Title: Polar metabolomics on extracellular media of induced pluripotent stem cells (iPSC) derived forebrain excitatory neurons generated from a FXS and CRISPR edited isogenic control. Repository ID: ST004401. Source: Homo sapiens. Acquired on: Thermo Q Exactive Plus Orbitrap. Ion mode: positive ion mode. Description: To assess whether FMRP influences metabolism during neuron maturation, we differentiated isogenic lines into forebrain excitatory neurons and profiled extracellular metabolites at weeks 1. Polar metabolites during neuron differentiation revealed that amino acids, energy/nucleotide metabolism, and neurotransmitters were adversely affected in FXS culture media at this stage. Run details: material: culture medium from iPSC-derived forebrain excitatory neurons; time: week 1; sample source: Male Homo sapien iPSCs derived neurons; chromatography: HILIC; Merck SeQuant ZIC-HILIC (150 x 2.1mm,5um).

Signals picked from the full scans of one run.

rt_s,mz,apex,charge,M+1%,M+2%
664,118.074,2.8e4,-,-,-
664,333.968,1.9e4,-,-,-
666,350.932,5.1e4,-,-,-
666,285.964,4.8e4,-,-,-
666,134.081,2.4e4,-,-,-
666,74.104,2.2e4,-,-,-
666,184.133,2.1e4,-,-,-
666,194.154,2.1e4,-,-,-
666,491.814,1.9e4,-,-,-
667,262.888,1.9e5,-,-,-
667,212.084,5.9e4,-,-,-
667,299.930,3.2e4,-,-,-
667,227.102,2.6e4,-,-,-
667,189.123,2.2e4,-,-,-
667,160.116,2.0e4,-,-,-
667,220.170,2.0e4,-,-,-
667,199.176,1.6e4,-,-,-
669,429.278,3.7e4,-,-,-
669,319.879,2.7e4,-,-,-
669,88.073,2.6e4,-,-,-
669,241.180,2.5e4,-,-,-
669,358.233,2.4e4,-,-,-
670,164.128,7.9e4,-,-,-
670,252.144,3.2e4,-,-,-
672,224.979,1.5e5,-,-,-
672,240.957,9.7e4,-,-,-
672,223.945,8.4e4,-,-,-
672,284.870,4.8e4,-,-,-
672,238.144,3.0e4,-,-,-
672,257.920,2.6e4,-,-,-
672,226.976,2.5e4,-,-,-
673,164.921,1.8e5,-,-,-
673,118.083,7.5e4,-,-,-
673,239.923,4.6e4,-,-,-
673,222.911,4.2e4,-,-,-
673,107.071,2.8e4,-,-,-
673,140.997,2.5e4,-,-,-
673,225.123,1.8e4,-,-,-
675,126.103,2.8e4,-,-,-
676,238.889,3.1e4,-,-,-
678,131.086,3.9e5,-,-,-
678,132.056,2.0e4,-,-,-
679,104.071,4.0e5,-,-,-
679,113.091,2.6e4,-,-,-
679,143.011,2.5e4,-,-,-
679,170.129,2.4e4,-,-,-
679,250.093,2.2e4,-,-,-
679,196.133,2.0e4,-,-,-
679,84.064,1.8e4,-,-,-
681,118.082,8.7e4,-,-,-
681,181.031,8.4e4,-,-,-
681,168.077,2.9e4,-,-,-
681,251.096,2.6e4,-,-,-
681,236.073,2.3e4,-,-,-
681,190.134,2.1e4,-,-,-
681,300.969,2.1e4,-,-,-
681,118.094,1.9e4,-,-,-
682,201.973,4.9e4,-,-,-
682,275.091,4.0e4,-,-,-
682,188.107,2.7e4,-,-,-
682,186.149,2.6e4,-,-,-
682,94.046,2.5e4,-,-,-
682,182.118,2.4e4,-,-,-
682,84.056,2.0e4,-,-,-
682,224.134,1.9e4,-,-,-
682,198.124,1.7e4,-,-,-
683,200.041,2.7e4,-,-,-
683,123.007,2.7e4,-,-,-
683,83.050,2.1e4,-,-,-
683,160.116,2.0e4,-,-,-
685,268.893,3.4e4,-,-,-
685,286.238,3.2e4,-,-,-
685,129.070,2.1e4,-,-,-
685,95.062,1.9e4,-,-,-
685,182.093,1.8e4,-,-,-
685,113.110,1.7e4,-,-,-
686,122.007,1.3e5,-,-,-
686,137.082,4.0e4,-,-,-
686,405.199,4.0e4,-,-,-
686,206.025,3.6e4,-,-,-
686,154.948,3.6e4,-,-,-
686,212.986,3.1e4,-,-,-
686,183.028,2.7e4,-,-,-
686,174.113,2.6e4,-,-,-
686,175.131,2.1e4,-,-,-
688,218.984,5.4e4,-,-,-
688,236.897,3.8e4,-,-,-
688,316.188,2.9e4,-,-,-
688,85.051,2.7e4,-,-,-
688,275.175,2.4e4,-,-,-
688,326.280,2.4e4,-,-,-
688,365.105,2.2e4,-,-,-
688,156.070,2.2e4,-,-,-
688,179.118,2.1e4,-,-,-
688,183.169,2.0e4,-,-,-
689,212.105,4.1e4,-,-,-
689,165.071,3.5e4,-,-,-
691,136.950,8.2e4,-,-,-
691,274.057,3.1e4,-,-,-
691,227.102,2.8e4,-,-,-
